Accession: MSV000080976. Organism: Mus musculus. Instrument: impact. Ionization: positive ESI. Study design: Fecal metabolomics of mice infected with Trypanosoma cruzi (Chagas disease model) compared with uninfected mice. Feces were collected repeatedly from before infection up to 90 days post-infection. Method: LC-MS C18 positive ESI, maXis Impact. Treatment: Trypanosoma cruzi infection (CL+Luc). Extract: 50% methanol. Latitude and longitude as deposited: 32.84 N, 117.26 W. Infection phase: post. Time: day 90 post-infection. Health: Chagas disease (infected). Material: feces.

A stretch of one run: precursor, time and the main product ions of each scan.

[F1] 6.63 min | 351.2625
95.0878,0.10
121.0330,0.11
123.0476,1.00
197.0439,0.11
333.2470,0.15
349.1909,0.10
349.2346,0.23

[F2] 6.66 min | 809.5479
103.0815,0.25
131.0735,0.67
132.0771,0.26
351.2544,0.23
737.5004,1.00
738.5124,0.39
739.5026,0.22

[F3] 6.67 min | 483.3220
109.1032,0.06
126.0252,0.08
149.1008,0.06
149.1369,0.06
161.1355,0.06
185.1357,0.05
189.1279,0.10
333.2344,0.05
411.3702,0.05
423.3287,0.06
481.2692,0.08
481.3298,1.00

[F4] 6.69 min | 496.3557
86.1002,0.08
104.1099,0.23
125.0036,0.11
184.0762,1.00
258.1099,0.05
399.3262,0.05
462.2688,0.07
478.3296,0.05
479.3112,0.05

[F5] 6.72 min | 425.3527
86.1006,0.03
107.0896,0.04
119.0900,0.03
121.1058,0.04
135.1195,0.03
149.0993,1.00
149.1348,0.06
150.1019,0.18
151.0790,0.04
161.1355,0.03
175.1157,0.15
187.1125,0.10
188.1220,0.04
189.1309,0.35
190.1357,0.04
201.1279,0.07
203.1439,0.09
257.1925,0.04
285.2252,0.03
335.1944,0.08
336.1960,0.06
353.2040,0.04

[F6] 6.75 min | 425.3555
109.1069,0.07
123.1215,0.08
135.1187,0.11
149.0997,1.00
150.1002,0.09
151.0805,0.09
159.1208,0.07
175.1144,0.21
189.1294,0.51
190.1350,0.11
203.1475,0.12
253.2014,0.06
257.1952,0.07
309.2586,0.19
355.2572,0.07

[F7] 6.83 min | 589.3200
124.0776,0.03
180.1049,0.33
181.1107,0.05
241.1362,0.02
297.1237,0.03
299.1410,1.00
300.1450,0.19
301.1564,0.14
303.1722,0.24
304.1783,0.04
464.2178,0.16
465.2232,0.03

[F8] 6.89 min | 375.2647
95.0902,0.05
109.1051,0.08
123.0495,0.10
123.0833,0.06
137.0610,0.06
151.0780,1.00
152.0817,0.19
163.1127,0.05
177.0954,0.10
189.0939,0.05
191.1099,0.34
203.1123,0.06
205.1234,0.07
355.2176,0.07

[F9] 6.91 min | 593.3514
97.1044,0.04
109.1042,0.02
111.1199,0.02
125.1356,0.02
146.0625,0.04
149.1342,0.03
179.1453,0.02
180.1041,0.33
181.1070,0.03
193.1608,0.02
245.2274,0.07
263.2391,0.14
281.2497,0.07
299.1418,0.03
301.1563,1.00
302.1590,0.16
303.1718,0.08
466.2328,0.11
467.2386,0.05

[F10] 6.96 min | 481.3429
126.0254,0.15
149.0997,0.18
187.0377,0.42
317.2472,1.00
318.2535,0.20

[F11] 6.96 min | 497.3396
179.0768,0.49
495.3075,1.00
495.3434,0.89

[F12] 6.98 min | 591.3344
124.0793,0.03
180.1045,0.34
181.1069,0.05
214.0511,0.03
299.1410,0.10
301.1563,1.00
302.1603,0.22
303.1717,0.18
304.1735,0.05
466.2352,0.17
467.2366,0.05

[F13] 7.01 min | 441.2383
107.0897,0.37
109.1072,0.26
135.1206,0.24
149.0990,1.00
159.1229,0.34
165.0929,0.33
187.1483,0.39
189.1283,0.94
203.1509,0.25
337.2025,0.53
355.2159,0.42

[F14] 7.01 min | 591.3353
124.0792,0.02
131.0722,0.03
180.1043,0.61
181.1067,0.07
299.1410,0.63
300.1436,0.13
301.1561,1.00
302.1589,0.25
303.1704,0.20
304.1739,0.03
465.2284,0.03
466.2338,0.16
467.2380,0.04

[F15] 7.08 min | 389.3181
95.0899,0.24
105.0722,0.18
107.0896,0.30
109.1049,0.35
119.0893,0.19
121.1040,0.48
133.1048,0.24
135.1196,0.46
145.1051,0.25
147.1206,0.39
149.1354,0.52
159.1196,0.21
161.1359,0.34
163.1497,0.20
175.1505,0.26
187.1516,0.28
201.1661,0.22
211.1510,0.20
215.1821,0.29
229.1970,0.21
235.1712,0.18
243.2138,0.21
261.1881,0.25
289.2176,0.17
321.2634,0.20
339.2687,0.21
371.2957,1.00
372.2982,0.27

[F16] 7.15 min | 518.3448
115.0788,1.00
119.0869,0.83

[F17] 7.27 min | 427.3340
95.0879,0.05
121.1031,0.04
123.0811,0.04
123.1178,0.04
133.1060,0.02
135.1197,0.08
136.1225,0.03
137.0620,0.07
147.1174,0.03
151.0778,1.00
152.0813,0.10
153.1277,0.03
165.0934,0.06
175.1124,0.07
177.0930,0.03
189.1284,0.03
191.1089,0.22
192.1111,0.04
203.1055,0.05
203.1806,0.03
205.1238,0.08
321.2073,0.03
339.2223,0.21
340.2242,0.04
357.1992,0.03
357.2331,0.12
358.2402,0.06
375.2419,0.09

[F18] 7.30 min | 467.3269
149.0987,0.04
193.1212,0.03
194.1300,0.11
261.1878,0.02
317.2470,1.00
318.2512,0.20
319.2563,0.02
339.2240,0.03
465.2969,0.04

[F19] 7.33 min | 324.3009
67.0593,0.08
81.0740,0.22
83.0900,0.07
91.0573,0.06
93.0728,0.11
95.0888,0.29
97.1054,0.05
107.0902,0.08
109.1053,0.13
119.0897,0.04
121.1040,0.07
122.1016,0.04
123.1197,0.05
133.1060,0.06
135.1202,0.12
139.1161,0.06
147.1186,0.08
149.1366,0.08
184.2068,0.13
186.2240,1.00
187.2256,0.06
263.2365,0.04
306.2805,0.16
307.2793,0.08
308.2679,0.03

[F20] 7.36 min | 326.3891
81.0739,0.05
95.0896,0.08
105.0755,0.04
109.1075,0.03
135.1180,0.04
136.1251,0.03
184.2094,0.12
185.2133,0.03
186.2239,1.00
187.2275,0.06
306.2784,0.04

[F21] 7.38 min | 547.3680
87.0486,0.40
103.0421,1.00
108.0880,0.56
117.0934,0.61
175.1361,0.72
433.2360,0.35
518.3549,0.40

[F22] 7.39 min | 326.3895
95.0902,0.08
184.2100,0.09
186.2245,1.00
187.2263,0.10

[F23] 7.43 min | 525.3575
104.1119,0.32
184.0768,1.00
496.8344,0.27

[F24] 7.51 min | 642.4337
117.0928,0.93
131.0738,0.66
469.3668,0.72
542.2453,0.96
543.2388,0.64
606.3925,1.00
606.8992,0.85
607.4110,0.69
613.4045,0.70

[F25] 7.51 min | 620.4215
103.0443,0.10
117.0938,0.14
131.0730,0.18
148.0072,0.09
175.1388,0.17
331.9578,0.13
351.9564,0.09
393.9773,0.13
415.9736,0.16
455.9961,0.13
475.9913,0.17
477.9841,0.29
502.2609,0.12
520.2761,0.16
539.9421,0.08
540.0070,1.00
541.0232,0.08
558.0219,0.34
584.3841,0.39

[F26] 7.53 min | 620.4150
117.0924,0.13
175.1372,0.17
287.9475,0.09
291.9412,0.08
321.2386,0.09
331.9591,0.15
351.9572,0.11
373.9663,0.09
393.9704,0.18
413.9760,0.15
415.9692,0.11
455.9925,0.26
475.9934,0.20
477.9936,0.45
478.9633,0.09
502.2585,0.18
520.2755,0.10
540.0073,1.00
541.0095,0.22
558.0159,0.51
559.0189,0.08
584.3831,0.13
584.8787,0.09
617.4027,0.10

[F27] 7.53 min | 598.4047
108.0888,0.21
117.0957,0.46
126.0254,0.24
131.0719,0.17
175.1360,0.46
209.1333,0.22
319.2446,0.23
337.2533,0.40
338.2515,0.18
462.2685,1.00
463.2755,0.33
464.2659,0.17
562.3720,0.38

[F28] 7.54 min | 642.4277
86.0994,0.36
99.0873,0.37
117.0932,1.00
175.1340,0.83
542.2473,0.82
613.4048,0.43

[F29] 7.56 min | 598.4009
87.0487,0.25
108.0875,0.31
117.0947,0.46
137.1106,0.30
157.1261,0.28
175.1377,0.74
213.1698,0.24
319.2433,0.36
337.2586,0.75
338.2534,0.25
457.3286,0.58
462.2704,1.00
463.2650,0.35
464.2849,0.35
569.3760,0.30

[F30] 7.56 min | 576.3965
87.0488,0.32
99.0832,0.44
117.0934,1.00
175.1330,0.26
233.1764,0.37
540.8560,0.51
547.3608,0.34
547.8715,0.42
548.8616,0.28

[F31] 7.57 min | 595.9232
99.0857,0.43
117.0939,0.45
157.1291,0.29
175.0566,0.37
175.1365,0.25
193.0662,0.23
233.1756,0.19
337.2589,0.42
361.1862,0.28
419.2279,0.28
457.3348,0.18
462.2684,1.00
463.2695,0.24
464.2546,0.18
535.3175,0.18
569.3782,0.34

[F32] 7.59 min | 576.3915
87.0480,0.42
103.0426,0.69
108.0895,0.95
117.0939,0.86
123.1221,0.46
157.1263,0.59
175.1333,0.49
233.1755,0.66
547.3665,1.00
547.8666,0.56

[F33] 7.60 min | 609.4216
103.0415,0.23
117.0942,0.21
347.1678,0.24
405.2162,0.23
580.3308,0.19
606.3673,0.38
607.3227,1.00

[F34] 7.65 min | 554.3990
103.0424,0.64
117.0968,0.74
175.1327,0.66
447.2541,0.95
525.3615,1.00

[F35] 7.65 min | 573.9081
276.0719,1.00

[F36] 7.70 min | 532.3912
87.0505,0.13
532.3880,1.00

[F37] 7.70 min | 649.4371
131.0732,1.00
157.1226,0.33
613.4063,0.84
613.9063,0.30
614.4028,0.47
647.4361,0.42

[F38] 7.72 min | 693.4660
117.0924,0.97
131.0708,0.67
175.1332,1.00
319.1342,0.75

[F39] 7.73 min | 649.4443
117.0963,1.00
131.0733,0.42
613.4116,0.46

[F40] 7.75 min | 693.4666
103.0430,0.71
117.0934,1.00
175.1398,0.51
180.0896,0.45

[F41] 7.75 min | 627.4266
87.0484,0.39
117.0950,0.87
131.0740,0.35
146.1190,0.34
175.1357,1.00
535.3114,0.35
592.4092,0.39
624.0389,0.69

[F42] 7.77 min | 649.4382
99.0837,0.44
103.0458,0.36
108.0886,0.35
117.0946,1.00
157.1258,0.48
405.2151,0.34
579.3347,0.33
620.4136,0.82
620.9189,0.62

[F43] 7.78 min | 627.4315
87.0490,0.41
103.0427,0.31
108.0893,0.41
115.0760,0.28
117.0950,0.95
137.1105,0.28
157.1266,0.48
175.1379,1.00
215.1423,0.22
233.1737,0.24
255.1592,0.25
343.1743,0.28
535.3047,0.24
598.3984,0.28
624.0373,0.54

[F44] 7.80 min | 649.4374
103.0467,0.55
117.0937,0.71
157.1273,0.66
175.1360,1.00
405.2211,0.56
471.3839,0.54
620.9135,0.64
647.4462,0.74

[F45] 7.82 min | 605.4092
99.0850,0.25
103.0421,0.46
115.0787,0.26
117.0944,0.53
157.1278,0.27
165.0936,1.00
175.1360,0.25
317.1598,0.19
375.2053,0.31
431.3965,0.18
433.2491,0.19
549.3393,0.24
576.3910,0.51
576.8932,0.18
602.3937,0.21

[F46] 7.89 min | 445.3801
121.1080,0.07
149.0995,0.80
151.0789,1.00
152.0815,0.07
165.0936,0.06
177.0951,0.05
189.1316,0.06
191.1101,0.27
205.1240,0.13
237.1881,0.07
443.3064,0.05
443.3464,0.05

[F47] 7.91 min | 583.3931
554.3678,1.00
554.8735,0.54

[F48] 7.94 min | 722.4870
108.0880,0.46
115.0787,0.50
117.0930,0.81
137.1110,0.35
175.1342,1.00
719.4565,0.35

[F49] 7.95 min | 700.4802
87.0479,0.52
99.0877,0.35
108.0849,0.48
117.0948,0.92
157.1092,0.62
157.1270,0.71
175.1349,1.00
184.0742,0.38
391.1966,0.35
671.4313,0.34

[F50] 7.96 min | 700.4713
103.0437,0.68
117.0954,0.55
157.1046,0.60
175.1365,1.00
184.0748,0.37
313.1952,0.46
391.1938,0.51
507.2801,0.45
671.4424,0.46

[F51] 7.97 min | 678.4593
103.0429,0.48
108.0889,0.42
117.0949,0.63
157.1216,0.54
175.1370,1.00
649.4351,0.45
650.4545,0.34
676.3922,0.41
